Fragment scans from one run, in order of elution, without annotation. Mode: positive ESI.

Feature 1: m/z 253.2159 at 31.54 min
HIGH, > 33 % at m/z 57.0841, 68.9810, 95.0160, 98.9721, 141.0450, 179.1021, 197.1320.
MID, 8–33 % at m/z 54.9240, 80.9400, 84.9560, 109.1060, 123.0360, 137.1660, 151.0741.

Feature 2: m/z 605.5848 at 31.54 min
HIGH, > 33 % at m/z 299.2721, 346.3810, 570.6321.
MID, 8–33 % at m/z 81.0601, 95.1280, 264.3130, 265.2751.
LOW, ≤ 8 % at m/z 67.0431, 68.9641, 71.0280, 97.1240, 123.1320, 225.2371, 549.4500.

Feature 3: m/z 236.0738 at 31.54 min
HIGH, > 33 % at m/z 56.9770, 95.0561, 141.0540, 219.0791.
MID, 8–33 % at m/z 55.9681, 58.0391, 104.0630, 104.9750, 132.9410, 135.0891, 179.1541, 180.1690, 218.7481.
LOW, ≤ 8 % at m/z 218.1290.

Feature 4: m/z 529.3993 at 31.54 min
HIGH, > 33 % at m/z 104.1330, 183.9881.
MID, 8–33 % at m/z 511.5030.
LOW, ≤ 8 % at m/z 86.1130, 102.1270, 346.3680.

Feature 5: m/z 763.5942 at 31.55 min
HIGH, > 33 % at m/z 184.0430.
MID, 8–33 % at m/z 185.0331, 186.0890.
LOW, ≤ 8 % at m/z 286.2610.

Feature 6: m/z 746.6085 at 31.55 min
HIGH, > 33 % at m/z 184.0101.
MID, 8–33 % at m/z 184.9980.
LOW, ≤ 8 % at m/z 146.9210, 286.2601, 287.3280, 623.5291.

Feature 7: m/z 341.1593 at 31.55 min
HIGH, > 33 % at m/z 72.9820, 91.0851, 99.0090.
MID, 8–33 % at m/z 54.9501, 56.9931, 324.9261.
LOW, ≤ 8 % at m/z 69.0220, 81.0411, 83.1130, 95.0700, 109.0561, 323.3080.

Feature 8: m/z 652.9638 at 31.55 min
HIGH, > 33 % at m/z 386.8450, 470.7510, 512.9040, 527.9980, 554.9280.
MID, 8–33 % at m/z 264.1801, 403.0521, 429.0121, 443.8880, 485.9050, 549.6640, 555.3671, 586.9520, 636.7240.

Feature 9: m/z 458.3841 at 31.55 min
HIGH, > 33 % at m/z 127.1460, 181.1721, 203.0750, 308.3600.
MID, 8–33 % at m/z 56.9300, 88.9271, 102.1211, 109.1110, 121.0750, 139.1100, 153.0050, 163.1260, 185.0641, 199.0210.

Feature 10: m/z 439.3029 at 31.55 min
HIGH, > 33 % at m/z 327.1090, 383.1820.
LOW, ≤ 8 % at m/z 379.1981.

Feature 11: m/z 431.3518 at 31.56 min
HIGH, > 33 % at m/z 164.9731, 167.0590, 360.8600, 361.2900.
MID, 8–33 % at m/z 56.9470, 70.9920, 73.0981, 90.9680, 151.0361, 179.0800, 193.1951, 203.0970, 221.1110, 342.9641.

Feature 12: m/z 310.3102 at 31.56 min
HIGH, > 33 % at m/z 57.0180, 58.9031, 83.0190, 101.0240.
MID, 8–33 % at m/z 60.0141, 69.0550, 95.0930, 99.9950, 111.0560, 123.1270, 149.0381, 250.1190, 265.1100, 275.2421.

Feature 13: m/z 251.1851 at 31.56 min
HIGH, > 33 % at m/z 57.0030, 58.9811, 196.0970, 235.2710.
MID, 8–33 % at m/z 59.9830, 81.0460, 99.0051, 101.0311, 149.0651, 150.1050, 154.0101, 193.0501, 233.8341, 234.9440.

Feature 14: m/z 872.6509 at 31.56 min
HIGH, > 33 % at m/z 689.6771, 813.6130.
MID, 8–33 % at m/z 86.0360, 146.9811, 184.0340, 363.3130.
LOW, ≤ 8 % at m/z 95.0221, 96.9461, 203.0100, 667.5411.

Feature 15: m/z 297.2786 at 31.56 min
HIGH, > 33 % at m/z 225.0160, 227.0331.
MID, 8–33 % at m/z 54.9071, 56.9481, 69.0490, 70.9600, 72.9950, 81.0090, 82.9850, 91.0311, 97.0740, 133.1710, 228.8911, 283.1250.

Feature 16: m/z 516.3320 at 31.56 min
HIGH, > 33 % at m/z 85.0690, 119.0771, 127.1571, 327.1471, 355.3801.
MID, 8–33 % at m/z 56.9540, 73.9810, 100.0561, 109.1091, 281.2800, 403.2430, 414.3860, 415.1530, 498.2540.

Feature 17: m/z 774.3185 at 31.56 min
HIGH, > 33 % at m/z 146.8820, 184.0831, 315.3600, 571.6191, 593.5650, 652.6840, 717.6171.
MID, 8–33 % at m/z 86.0540, 316.3250, 426.7831, 510.9861, 514.7921, 542.9000, 578.9140.

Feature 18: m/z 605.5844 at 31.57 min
HIGH, > 33 % at m/z 299.2910, 300.2891, 346.3841, 347.3680, 571.5870.
MID, 8–33 % at m/z 69.0140, 81.0411, 95.1290, 588.5600.
LOW, ≤ 8 % at m/z 66.9870, 109.1340, 243.2690, 396.4821, 572.1130.

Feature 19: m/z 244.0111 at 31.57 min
HIGH, > 33 % at m/z 54.9841, 83.0670.
MID, 8–33 % at m/z 72.9730, 159.9200.
LOW, ≤ 8 % at m/z 84.9900, 111.9661, 129.9041, 142.0570, 161.9221, 188.0350, 215.8001, 216.1430.

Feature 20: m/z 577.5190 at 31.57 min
HIGH, > 33 % at m/z 66.9621, 69.0971, 71.0471, 81.0151, 83.0711, 85.0750, 95.0900, 97.1090, 109.1040, 121.1100, 123.0190, 239.2291, 265.2730.
MID, 8–33 % at m/z 135.1550.

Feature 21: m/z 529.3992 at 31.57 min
HIGH, > 33 % at m/z 184.0480.
MID, 8–33 % at m/z 105.0760, 185.1250, 369.3940, 512.3510.
LOW, ≤ 8 % at m/z 102.1390, 102.9731, 426.8860, 474.3080, 512.7941.

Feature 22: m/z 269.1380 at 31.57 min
HIGH, > 33 % at m/z 55.0330, 99.0330, 100.0370.
MID, 8–33 % at m/z 55.9540, 56.9790, 71.0350, 158.1390.
LOW, ≤ 8 % at m/z 80.8840, 83.0820, 84.0220, 102.0980, 228.0030, 242.1791, 252.0380.

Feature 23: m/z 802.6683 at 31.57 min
HIGH, > 33 % at m/z 184.0950, 621.5260, 745.4850.
MID, 8–33 % at m/z 146.9790, 185.0790, 599.5600.
LOW, ≤ 8 % at m/z 186.1330, 313.3781, 495.3290, 551.3500, 607.4570, 663.3931.

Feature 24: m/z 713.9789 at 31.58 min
HIGH, > 33 % at m/z 354.8060, 382.7780, 424.8781, 466.8800, 509.0260, 512.7560, 576.9970, 604.0300.
MID, 8–33 % at m/z 397.7820, 439.8670, 481.9350, 519.7710, 540.8200, 589.9970.

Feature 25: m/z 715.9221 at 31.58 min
HIGH, > 33 % at m/z 184.0630, 386.8690, 428.9951, 443.7071, 470.6910, 485.7750, 512.9561, 516.8660, 544.8041, 565.9241, 580.9711, 608.0180.
MID, 8–33 % at m/z 358.8180, 523.9641.

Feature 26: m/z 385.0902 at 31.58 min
HIGH, > 33 % at m/z 221.1111, 225.0461, 239.0520, 356.7740.
MID, 8–33 % at m/z 72.9580, 91.0520, 99.0360, 148.9810, 167.0110, 226.9870, 295.0800, 298.9840.
LOW, ≤ 8 % at m/z 102.1080, 244.0530.

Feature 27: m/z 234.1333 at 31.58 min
HIGH, > 33 % at m/z 111.0090, 154.9301, 173.0740, 217.0470.
MID, 8–33 % at m/z 44.9290, 54.9240, 56.9730, 82.9641, 101.0700, 146.9780, 178.0671, 199.0171.
LOW, ≤ 8 % at m/z 70.9420, 130.9311.

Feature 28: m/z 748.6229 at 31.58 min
HIGH, > 33 % at m/z 184.0090.
MID, 8–33 % at m/z 184.8790.
LOW, ≤ 8 % at m/z 86.0320, 146.9860, 186.0320, 624.5370.

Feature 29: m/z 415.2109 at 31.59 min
HIGH, > 33 % at m/z 119.0731, 120.1330.
LOW, ≤ 8 % at m/z 71.1020, 72.9480, 73.9491, 91.0130, 123.1571, 128.9570, 134.9261, 152.0441, 215.9270, 345.1060, 345.7550, 346.0730.

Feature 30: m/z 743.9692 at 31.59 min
HIGH, > 33 % at m/z 184.0730.
MID, 8–33 % at m/z 453.7430, 495.8260, 510.9150, 537.9360, 619.9610.
LOW, ≤ 8 % at m/z 355.7440, 411.7470, 426.7591, 469.5440, 483.1971, 524.7650, 618.7811, 619.6450.

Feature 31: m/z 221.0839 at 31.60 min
HIGH, > 33 % at m/z 91.0321, 148.9411.
MID, 8–33 % at m/z 73.0460, 92.9290.
LOW, ≤ 8 % at m/z 56.9640, 75.0441, 91.9910, 109.0900, 121.1540, 139.1010, 167.0740, 177.0660, 195.2040, 205.1000.

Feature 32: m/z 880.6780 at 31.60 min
HIGH, > 33 % at m/z 184.0611.
MID, 8–33 % at m/z 185.0671, 186.0391, 305.9311.
LOW, ≤ 8 % at m/z 86.0311, 104.0030, 124.9920, 605.5450.

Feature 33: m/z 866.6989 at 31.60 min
HIGH, > 33 % at m/z 184.0580, 782.6690.
MID, 8–33 % at m/z 85.9990, 146.9590, 185.0810, 449.3540, 577.5750, 599.5681, 684.5950, 723.4771, 755.5430, 811.5680.
LOW, ≤ 8 % at m/z 124.8840, 743.8190.

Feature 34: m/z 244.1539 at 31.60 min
HIGH, > 33 % at m/z 54.9091, 83.0431.
MID, 8–33 % at m/z 73.0110, 159.9581, 188.1290, 216.1020.
LOW, ≤ 8 % at m/z 69.0841, 85.0140, 112.0031, 113.9540, 132.0150, 157.9700, 162.0241, 169.9611.

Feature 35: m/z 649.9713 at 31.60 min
HIGH, > 33 % at m/z 267.3130, 480.9640, 507.8210, 549.9351, 631.5421.
MID, 8–33 % at m/z 264.3280, 266.1530, 398.8571, 438.6641, 523.1320, 544.6511, 581.8690, 610.8140, 649.9730.

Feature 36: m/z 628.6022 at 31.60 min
HIGH, > 33 % at m/z 95.0410, 263.3051, 264.2191, 265.2900, 282.3441.
MID, 8–33 % at m/z 71.0581, 81.1011, 82.9301, 85.1100, 123.1640, 261.9850, 355.1670, 355.9840, 611.8271.

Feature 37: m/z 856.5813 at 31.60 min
HIGH, > 33 % at m/z 673.6340, 797.5710.
MID, 8–33 % at m/z 86.0910, 184.0051.
LOW, ≤ 8 % at m/z 147.0240, 651.5480, 672.5190, 674.3190, 798.1281.

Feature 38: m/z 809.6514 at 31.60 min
HIGH, > 33 % at m/z 184.0410, 626.6011, 750.6390.
MID, 8–33 % at m/z 86.0920, 146.9581, 185.0410, 604.5980.
LOW, ≤ 8 % at m/z 627.2131.

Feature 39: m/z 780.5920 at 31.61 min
HIGH, > 33 % at m/z 146.9100, 183.9850, 597.5621, 721.5510.
MID, 8–33 % at m/z 86.1220, 575.5350.
LOW, ≤ 8 % at m/z 465.2800.

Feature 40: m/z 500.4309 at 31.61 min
HIGH, > 33 % at m/z 74.0321.
MID, 8–33 % at m/z 203.1120, 444.2201.
LOW, ≤ 8 % at m/z 55.9980, 185.0721, 297.1630, 406.1980.

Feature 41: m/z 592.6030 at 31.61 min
HIGH, > 33 % at m/z 104.1071, 266.2380, 574.5980.
MID, 8–33 % at m/z 284.2470, 326.3190.
LOW, ≤ 8 % at m/z 68.9780, 83.0660, 96.9940, 121.0991, 122.9980, 183.9601, 384.7040, 426.7090, 427.0651.

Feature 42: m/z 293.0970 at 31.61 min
HIGH, > 33 % at m/z 101.0610, 122.9660.
MID, 8–33 % at m/z 56.9060, 58.9660, 70.9920, 95.1031, 107.0600, 109.1250, 147.1831, 148.8591, 197.1140.
LOW, ≤ 8 % at m/z 121.0130, 219.0231, 232.9570.

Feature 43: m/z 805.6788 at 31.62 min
HIGH, > 33 % at m/z 184.0201, 622.5270, 746.5730, 805.6790.
MID, 8–33 % at m/z 86.0760, 146.9740, 185.0811, 186.0161, 496.3021, 552.3691, 600.5770, 608.4850, 621.5160, 664.5250.

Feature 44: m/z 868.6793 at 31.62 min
HIGH, > 33 % at m/z 184.1030.
MID, 8–33 % at m/z 783.5810.
LOW, ≤ 8 % at m/z 86.0940, 147.0840, 185.0150, 724.5260.

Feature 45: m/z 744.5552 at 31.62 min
HIGH, > 33 % at m/z 184.0190.
MID, 8–33 % at m/z 185.1131, 604.6021, 621.4620.
LOW, ≤ 8 % at m/z 86.0940, 146.9100.

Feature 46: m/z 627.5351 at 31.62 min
HIGH, > 33 % at m/z 341.3290.
MID, 8–33 % at m/z 67.0310, 71.0651, 85.0931, 91.0521, 95.1100, 109.0801, 119.0670, 203.1170, 220.9851, 225.9320, 240.0830, 339.1960, 592.4360.

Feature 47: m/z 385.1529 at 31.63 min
HIGH, > 33 % at m/z 223.0580, 224.9830, 225.9990, 227.0981, 241.0311, 300.9480.
MID, 8–33 % at m/z 73.0181, 91.0660, 149.0461, 166.9670, 220.9780, 239.1001, 299.1100, 358.8600.

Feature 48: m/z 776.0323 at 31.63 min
HIGH, > 33 % at m/z 86.0140, 429.7400, 441.2080, 514.0341, 516.7410, 517.6680, 545.0240, 546.0480, 566.9150, 608.8800, 718.8760.
MID, 8–33 % at m/z 184.1081, 472.0460, 512.7941.

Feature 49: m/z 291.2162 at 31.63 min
HIGH, > 33 % at m/z 56.9520, 109.1310, 120.9560, 137.0850, 197.0590, 213.0850, 273.2530.
MID, 8–33 % at m/z 71.0040, 80.9640, 83.0560, 88.9771, 123.0940, 135.1080, 149.0850.

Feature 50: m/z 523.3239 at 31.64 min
HIGH, > 33 % at m/z 104.1340, 184.0461, 185.0611.
MID, 8–33 % at m/z 95.1121, 105.0760, 108.9421, 365.2280, 463.2970, 505.3650.
LOW, ≤ 8 % at m/z 83.0211, 123.1541, 239.2281, 340.3320, 360.0531.

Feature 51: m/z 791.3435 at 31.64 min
HIGH, > 33 % at m/z 184.0710.
MID, 8–33 % at m/z 264.3080, 314.3400, 315.3350.
LOW, ≤ 8 % at m/z 185.0540, 262.2780, 493.5540, 733.6201, 775.3860.

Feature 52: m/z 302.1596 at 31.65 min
HIGH, > 33 % at m/z 99.0061.
MID, 8–33 % at m/z 54.9370, 213.1400.
LOW, ≤ 8 % at m/z 85.0770, 123.0541, 141.0780, 163.0220.

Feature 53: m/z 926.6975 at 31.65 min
HIGH, > 33 % at m/z 743.6230, 867.7120.
MID, 8–33 % at m/z 86.0601, 97.0950, 147.0040, 721.7510.
LOW, ≤ 8 % at m/z 83.0891, 868.2410.

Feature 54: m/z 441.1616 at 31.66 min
HIGH, > 33 % at m/z 99.0260, 352.1160.
MID, 8–33 % at m/z 159.0550, 265.1971, 381.3390, 385.1340.
LOW, ≤ 8 % at m/z 69.0030, 83.0740, 95.0580, 97.1090, 109.1010, 315.0710, 356.6640, 370.9520.

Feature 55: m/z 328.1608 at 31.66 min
HIGH, > 33 % at m/z 221.0551, 239.0150.
MID, 8–33 % at m/z 56.9691, 98.9100, 225.0620.
LOW, ≤ 8 % at m/z 70.9180, 73.0020, 83.0330, 91.0900, 97.1321, 153.0870, 226.9751, 234.0611, 238.2451.

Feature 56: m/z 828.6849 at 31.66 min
HIGH, > 33 % at m/z 184.0591.
MID, 8–33 % at m/z 185.1671, 186.0640, 647.5130.
LOW, ≤ 8 % at m/z 146.9691, 771.6121.

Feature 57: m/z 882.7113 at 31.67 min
HIGH, > 33 % at m/z 184.0660, 185.1110.
MID, 8–33 % at m/z 186.0990.
LOW, ≤ 8 % at m/z 86.0561, 187.0871.

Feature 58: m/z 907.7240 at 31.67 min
HIGH, > 33 % at m/z 184.0811, 185.0771.
MID, 8–33 % at m/z 186.0780.
LOW, ≤ 8 % at m/z 907.7230.

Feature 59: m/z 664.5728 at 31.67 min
HIGH, > 33 % at m/z 495.3490, 496.3130, 552.3950, 608.4670.
MID, 8–33 % at m/z 439.2710, 440.3051, 551.3370, 647.6310, 664.5731.
LOW, ≤ 8 % at m/z 174.8580, 184.0610, 395.2501, 498.8920, 540.8420.

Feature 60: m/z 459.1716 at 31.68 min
HIGH, > 33 % at m/z 148.9960, 150.0900, 159.0110, 166.9770, 220.9670, 222.0790, 225.0570, 226.1091, 239.1110, 240.1001, 299.9700, 383.3710.
MID, 8–33 % at m/z 167.9990, 298.9500.

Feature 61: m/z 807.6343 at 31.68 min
HIGH, > 33 % at m/z 183.9841.
MID, 8–33 % at m/z 185.0060, 624.6040.
LOW, ≤ 8 % at m/z 86.0831, 147.0121, 748.5930.

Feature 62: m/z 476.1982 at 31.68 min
HIGH, > 33 % at m/z 142.0540, 223.0790, 240.9881, 298.2801, 301.0400, 302.0260, 372.0820.
MID, 8–33 % at m/z 123.1090, 149.0041, 227.0320, 296.0230, 297.1580, 300.0500, 371.0480.

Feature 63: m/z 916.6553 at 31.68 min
HIGH, > 33 % at m/z 857.6641.
MID, 8–33 % at m/z 162.8990, 184.0360, 733.6431.
LOW, ≤ 8 % at m/z 97.0651, 205.9880, 289.8080, 297.9691, 298.7770, 695.6900, 858.1520.

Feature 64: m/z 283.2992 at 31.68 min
HIGH, > 33 % at m/z 88.1230, 142.0491.
MID, 8–33 % at m/z 54.8941.
LOW, ≤ 8 % at m/z 57.0260.

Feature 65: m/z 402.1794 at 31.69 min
HIGH, > 33 % at m/z 98.9680, 221.0550, 222.0940, 225.0840, 225.9651, 239.1320, 240.0551, 296.1551, 299.8720.
MID, 8–33 % at m/z 72.9761, 148.9630, 167.0011, 295.1060, 314.0960.

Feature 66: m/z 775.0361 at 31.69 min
HIGH, > 33 % at m/z 184.0520, 314.3250, 315.3670.
MID, 8–33 % at m/z 509.9271.
LOW, ≤ 8 % at m/z 146.9851, 184.9960, 383.8820, 425.8310, 467.9030, 513.7991, 578.0110, 592.6520, 605.0690, 714.8970.

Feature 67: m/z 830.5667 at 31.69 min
HIGH, > 33 % at m/z 184.0831.
MID, 8–33 % at m/z 185.0300, 186.0831, 647.5580.
LOW, ≤ 8 % at m/z 86.1131, 771.5140.

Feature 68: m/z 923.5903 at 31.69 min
HIGH, > 33 % at m/z 306.0370.
LOW, ≤ 8 % at m/z 205.9341, 323.9850, 622.5600, 638.6030, 746.5000, 746.8230, 805.6590.

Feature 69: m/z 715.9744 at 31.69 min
HIGH, > 33 % at m/z 384.7880, 426.8340, 468.7990, 483.9140, 510.9450, 514.8420, 542.8561, 578.9240.
MID, 8–33 % at m/z 356.6850, 441.6710, 441.9830, 564.9650, 591.9950, 606.1201.

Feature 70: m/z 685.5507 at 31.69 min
HIGH, > 33 % at m/z 570.5411.
MID, 8–33 % at m/z 183.9620, 340.3340, 360.0340, 430.0400, 571.1201.
LOW, ≤ 8 % at m/z 225.0630, 272.2201, 341.7740, 355.0440, 358.8220, 429.0041, 640.8060, 649.7560.

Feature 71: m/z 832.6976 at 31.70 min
HIGH, > 33 % at m/z 184.0970, 649.5781.
MID, 8–33 % at m/z 773.5570, 832.6870.
LOW, ≤ 8 % at m/z 146.9570, 185.1091, 627.5831.

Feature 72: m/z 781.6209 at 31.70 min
HIGH, > 33 % at m/z 184.0150, 598.5110.
MID, 8–33 % at m/z 146.9830, 185.0771, 576.5311, 597.5311, 722.5820, 781.6160.

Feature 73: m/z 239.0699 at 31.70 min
HIGH, > 33 % at m/z 73.0760, 91.0270, 221.0290.
MID, 8–33 % at m/z 44.9151, 57.0500, 80.9851, 89.0200, 105.0500, 109.1090, 119.1230, 121.0620, 123.0870, 133.0940, 137.0620.

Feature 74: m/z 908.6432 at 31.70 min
HIGH, > 33 % at m/z 184.0260, 640.6770, 764.6290, 823.7100.
MID, 8–33 % at m/z 86.0130, 185.0090, 186.0301, 306.0340.
LOW, ≤ 8 % at m/z 104.1351, 299.8771, 565.2090, 623.4400, 641.2661, 824.4421.

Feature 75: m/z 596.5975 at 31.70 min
HIGH, > 33 % at m/z 578.6600.
MID, 8–33 % at m/z 238.2980, 340.3621.
LOW, ≤ 8 % at m/z 274.1420, 312.2961, 560.5870.

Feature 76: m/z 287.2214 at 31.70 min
HIGH, > 33 % at m/z 69.0980, 99.0610, 111.0770.
MID, 8–33 % at m/z 54.9660, 62.9571, 106.9951, 109.0860, 123.1021, 159.0140, 161.1090, 213.1240, 229.1811, 231.0660, 269.3061.

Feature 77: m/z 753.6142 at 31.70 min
HIGH, > 33 % at m/z 184.0070.
MID, 8–33 % at m/z 185.0201, 186.0560.
LOW, ≤ 8 % at m/z 86.1070, 570.6130.

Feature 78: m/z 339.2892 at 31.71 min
HIGH, > 33 % at m/z 56.9930, 95.0370, 97.0741, 339.2891.
MID, 8–33 % at m/z 54.9620, 69.0830, 71.0190, 81.0800, 83.0471, 85.1081, 109.1421, 111.1210, 121.0600, 283.2760.

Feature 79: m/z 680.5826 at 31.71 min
HIGH, > 33 % at m/z 383.3430, 407.3060, 495.2180, 551.3660, 575.5131, 607.4260, 663.5081.
MID, 8–33 % at m/z 184.0011, 381.3510, 439.1650, 607.9880, 662.6130.
LOW, ≤ 8 % at m/z 95.1200, 263.1140.

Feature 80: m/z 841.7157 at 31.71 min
HIGH, > 33 % at m/z 184.0611, 717.6880.
MID, 8–33 % at m/z 97.0870, 146.8981, 695.7220, 782.5750.
LOW, ≤ 8 % at m/z 83.0360, 111.0870, 125.0410, 185.0220.

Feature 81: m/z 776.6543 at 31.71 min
HIGH, > 33 % at m/z 184.0560.
MID, 8–33 % at m/z 146.9391, 593.5861.
LOW, ≤ 8 % at m/z 86.0920, 185.0070, 511.8720, 571.5801, 652.5900, 717.5200.

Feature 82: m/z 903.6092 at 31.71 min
HIGH, > 33 % at m/z 184.0730, 619.3521.
MID, 8–33 % at m/z 86.0601, 185.1001, 633.4260, 720.6410, 844.6981.
LOW, ≤ 8 % at m/z 104.0810, 125.0340.

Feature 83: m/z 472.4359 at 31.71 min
HIGH, > 33 % at m/z 56.9551, 167.2111, 231.0351, 334.6861, 356.8201, 402.9111.
MID, 8–33 % at m/z 122.9781, 126.9690, 132.9860, 199.0080, 227.0540, 357.2500, 388.8581, 431.0291.

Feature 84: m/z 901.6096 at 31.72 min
HIGH, > 33 % at m/z 718.7200, 842.7051.
MID, 8–33 % at m/z 86.1040, 147.0361, 696.7620, 717.6860.
LOW, ≤ 8 % at m/z 97.0630, 184.0450, 284.0370, 841.6931.

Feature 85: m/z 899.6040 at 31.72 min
HIGH, > 33 % at m/z 184.0150, 283.9770, 881.4880.
MID, 8–33 % at m/z 86.0300, 104.0441, 260.7960, 268.0130, 282.0840, 520.1791, 634.6530, 645.5350, 656.4420, 716.5190.
LOW, ≤ 8 % at m/z 147.0130.

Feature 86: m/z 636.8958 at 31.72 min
HIGH, > 33 % at m/z 340.2850, 385.8860, 387.7361, 402.0060, 443.8570, 471.7391, 485.8510, 512.8171, 513.8210.
MID, 8–33 % at m/z 400.8591, 470.8430, 486.8130, 499.9320, 539.8710.

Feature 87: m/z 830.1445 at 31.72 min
HIGH, > 33 % at m/z 184.0470.
MID, 8–33 % at m/z 86.0680, 185.0981, 619.5070, 620.4190, 647.4830, 771.5881.
LOW, ≤ 8 % at m/z 146.9751, 186.1170, 512.1110, 521.3210, 600.6470, 618.6080, 648.0230.

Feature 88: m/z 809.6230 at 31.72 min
HIGH, > 33 % at m/z 184.1010.
MID, 8–33 % at m/z 185.0591, 626.6120, 750.6540.
LOW, ≤ 8 % at m/z 86.1030.

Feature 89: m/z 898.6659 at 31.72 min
HIGH, > 33 % at m/z 146.8870, 184.1261, 715.7390, 839.6180.
MID, 8–33 % at m/z 183.7880, 263.9581, 269.9440, 322.8820, 401.1400, 485.1650, 564.2430, 572.0120, 640.6171, 715.4280.

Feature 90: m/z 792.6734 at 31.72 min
HIGH, > 33 % at m/z 184.0641.
MID, 8–33 % at m/z 262.2050, 264.2361.
LOW, ≤ 8 % at m/z 86.0950, 185.0600, 314.2671, 315.3450.

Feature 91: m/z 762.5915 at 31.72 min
HIGH, > 33 % at m/z 184.0831.
MID, 8–33 % at m/z 185.0441, 186.0311.
LOW, ≤ 8 % at m/z 86.1131.

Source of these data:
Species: Homo sapiens
Instrument: Orbitrap Eclipse
Preparation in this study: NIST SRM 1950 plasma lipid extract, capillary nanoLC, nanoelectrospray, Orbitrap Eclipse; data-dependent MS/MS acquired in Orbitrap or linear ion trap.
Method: MS/MS in quadrupole linear ion trap
Material: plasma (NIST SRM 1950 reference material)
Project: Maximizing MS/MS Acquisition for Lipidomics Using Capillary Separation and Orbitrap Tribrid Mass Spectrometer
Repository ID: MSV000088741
